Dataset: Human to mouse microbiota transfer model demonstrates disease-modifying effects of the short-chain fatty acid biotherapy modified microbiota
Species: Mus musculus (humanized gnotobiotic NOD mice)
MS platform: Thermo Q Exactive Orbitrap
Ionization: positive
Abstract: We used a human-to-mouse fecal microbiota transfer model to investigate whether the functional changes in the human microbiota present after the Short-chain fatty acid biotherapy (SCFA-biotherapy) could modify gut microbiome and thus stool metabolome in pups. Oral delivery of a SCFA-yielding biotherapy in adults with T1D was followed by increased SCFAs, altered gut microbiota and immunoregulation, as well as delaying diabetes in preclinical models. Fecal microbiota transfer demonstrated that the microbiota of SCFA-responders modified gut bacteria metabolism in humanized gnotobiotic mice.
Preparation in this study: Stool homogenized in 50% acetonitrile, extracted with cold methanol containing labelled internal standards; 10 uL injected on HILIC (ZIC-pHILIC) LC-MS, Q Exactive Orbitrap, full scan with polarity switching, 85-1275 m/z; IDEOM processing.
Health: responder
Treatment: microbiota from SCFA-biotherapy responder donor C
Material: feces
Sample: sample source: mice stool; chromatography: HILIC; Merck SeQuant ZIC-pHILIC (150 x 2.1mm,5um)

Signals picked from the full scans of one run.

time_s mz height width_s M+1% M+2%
301 300.1800 1.4e6 39 - -
301 343.1870 1.4e6 32 - -
301 324.1929 1.4e6 12 - -
301 376.1875 1.4e6 12 - -
301 511.2557 1.4e6 4 - -
301 369.2032 1.3e6 16 - -
301 360.1948 1.3e6 6 - -
301 622.3169 1.2e6 9 - -
301 403.1864 1.1e6 9 - -
301 327.2178 5.2e6 8 36 -
301 364.2701 5.0e6 6 - -
301 541.2664 4.5e6 7 - -
301 468.3074 4.3e6 6 - -
301 337.1765 3.8e6 19 - -
301 345.2277 3.5e6 9 - -
301 362.1722 3.2e6 10 - -
301 343.2116 2.9e6 11 - -
301 348.1924 2.7e6 7 - -
301 402.2485 2.6e6 12 - -
301 325.2008 2.5e6 12 - -
301 349.2596 2.5e6 6 - -
301 137.0963 2.5e6 6 - -
301 303.1921 2.2e6 14 - -
301 263.1406 2.1e6 17 - -
301 456.2128 2.1e6 14 - -
301 337.2132 2.0e6 7 - -
301 469.3037 2.0e6 8 - -
301 405.2032 2.0e6 5 - -
301 429.2476 1.9e6 9 - -
301 420.2139 1.8e6 14 - -
301 329.2321 1.8e6 5 - -
301 213.1491 1.8e6 12 - -
301 379.1872 1.8e6 25 - -
301 373.1989 1.8e6 20 - -
301 289.1782 1.7e6 16 - -
301 466.2922 1.7e6 14 - -
301 442.2448 1.6e6 54 - -
301 273.1834 1.6e6 16 - -
301 227.1284 1.6e6 13 - -
301 219.1384 1.5e6 11 - -
